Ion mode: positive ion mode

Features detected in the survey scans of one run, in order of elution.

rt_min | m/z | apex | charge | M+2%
14.27 | 223.987 | 2.3e1 | - | -
14.27 | 575.417 | 1.0e1 | - | -
14.27 | 927.252 | 9.1e0 | - | -
14.27 | 241.885 | 2.2e1 | - | -
14.27 | 284.916 | 2.1e1 | - | -
14.27 | 552.565 | 1.2e1 | - | -
14.28 | 532.492 | 9.1e0 | - | -
14.29 | 229.146 | 1.0e1 | - | -
14.31 | 538.538 | 1.3e1 | - | -
14.31 | 154.968 | 9.8e0 | - | -
14.32 | 144.982 | 1.4e1 | - | -
14.32 | 223.991 | 2.7e1 | - | -
14.32 | 142.993 | 2.3e1 | - | -
14.33 | 622.641 | 1.1e1 | - | -
14.34 | 584.441 | 1.2e1 | - | -
14.34 | 114.014 | 1.0e1 | - | -
14.35 | 141.988 | 4.4e1 | - | -
14.35 | 113.966 | 1.3e1 | - | -
14.36 | 487.362 | 1.5e1 | - | -
14.37 | 141.984 | 4.5e1 | - | -
14.37 | 100.012 | 2.0e1 | - | -
14.37 | 244.889 | 1.2e1 | - | -
14.37 | 112.085 | 1.0e1 | - | -
14.38 | 443.334 | 1.4e1 | - | -
14.38 | 313.902 | 1.1e1 | - | -
14.38 | 652.663 | 1.0e1 | - | -
14.38 | 154.985 | 1.0e1 | - | -
14.38 | 241.890 | 2.1e1 | - | -
14.38 | 125.968 | 1.2e1 | - | -
14.39 | 145.957 | 2.5e1 | - | -
14.39 | 520.487 | 1.2e1 | - | -
14.39 | 286.909 | 1.2e1 | - | -
14.40 | 165.990 | 2.0e1 | - | -
14.40 | 613.224 | 1.2e1 | - | -
14.40 | 662.662 | 1.0e1 | - | -
14.41 | 142.991 | 2.3e1 | - | -
14.41 | 490.440 | 1.0e1 | - | -
14.42 | 140.997 | 4.7e1 | - | -
14.42 | 564.551 | 1.3e1 | - | -
14.42 | 291.891 | 1.1e1 | - | -
14.42 | 508.492 | 1.1e1 | 1 | -
14.43 | 145.955 | 2.7e1 | - | -
14.43 | 608.613 | 1.4e1 | 1 | -
14.44 | 256.916 | 1.3e1 | - | -
14.44 | 443.326 | 1.2e1 | - | -
14.44 | 453.780 | 1.0e1 | - | -
14.45 | 566.569 | 1.4e1 | - | -
14.46 | 576.555 | 1.3e1 | - | -
14.46 | 630.602 | 1.1e1 | - | -
14.46 | 636.656 | 9.1e0 | - | -
14.47 | 186.978 | 3.7e1 | - | -
14.48 | 622.626 | 1.5e1 | - | -
14.48 | 100.959 | 1.4e1 | - | -
14.48 | 522.504 | 1.4e1 | - | -
14.48 | 501.346 | 1.3e1 | - | -
14.49 | 466.265 | 3.8e1 | - | -
14.49 | 158.967 | 1.6e1 | - | -
14.49 | 610.628 | 1.5e1 | - | -
14.49 | 165.994 | 1.5e1 | - | -
14.50 | 223.988 | 2.6e1 | - | -
14.50 | 552.556 | 1.8e1 | - | -
14.50 | 466.443 | 1.6e1 | - | -
14.50 | 480.453 | 1.4e1 | - | -
14.50 | 536.527 | 1.2e1 | - | -
14.50 | 313.911 | 1.2e1 | - | -
14.50 | 574.549 | 1.1e1 | - | -
14.51 | 115.967 | 2.5e1 | - | -
14.51 | 640.155 | 1.1e1 | - | -
14.51 | 715.187 | 1.0e1 | - | -
14.51 | 632.616 | 1.0e1 | 1 | -
14.52 | 454.442 | 1.1e1 | - | -
14.52 | 687.133 | 1.1e1 | - | -
14.53 | 562.537 | 1.6e1 | - | -
14.53 | 480.465 | 1.2e1 | - | -
14.53 | 165.990 | 1.2e1 | - | -
14.54 | 244.889 | 1.1e1 | - | -
14.54 | 709.112 | 9.4e0 | - | -
14.54 | 578.198 | 1.4e1 | - | -
14.54 | 508.488 | 1.4e1 | - | -
14.54 | 522.493 | 1.4e1 | - | -
14.54 | 602.580 | 1.0e1 | - | -
14.55 | 582.601 | 1.1e1 | - | -
14.55 | 113.964 | 1.1e1 | - | -
14.56 | 117.962 | 1.2e1 | - | -
14.56 | 578.569 | 1.2e1 | - | -
14.57 | 114.017 | 1.3e1 | - | -
14.57 | 560.518 | 1.3e1 | - | -
14.57 | 137.964 | 1.0e1 | - | -
14.58 | 537.192 | 2.6e1 | - | -
14.58 | 457.307 | 1.6e1 | - | -
14.58 | 291.112 | 1.2e1 | - | -
14.59 | 639.119 | 3.2e1 | - | -
14.59 | 564.551 | 1.8e1 | - | -
14.59 | 482.463 | 1.4e1 | - | -
14.59 | 101.011 | 1.3e1 | - | -
14.60 | 302.980 | 2.2e1 | - | -
14.60 | 622.635 | 1.7e1 | - | -
14.60 | 101.509 | 1.6e1 | - | -
14.60 | 156.993 | 1.5e1 | - | -
14.60 | 988.523 | 1.3e1 | - | -
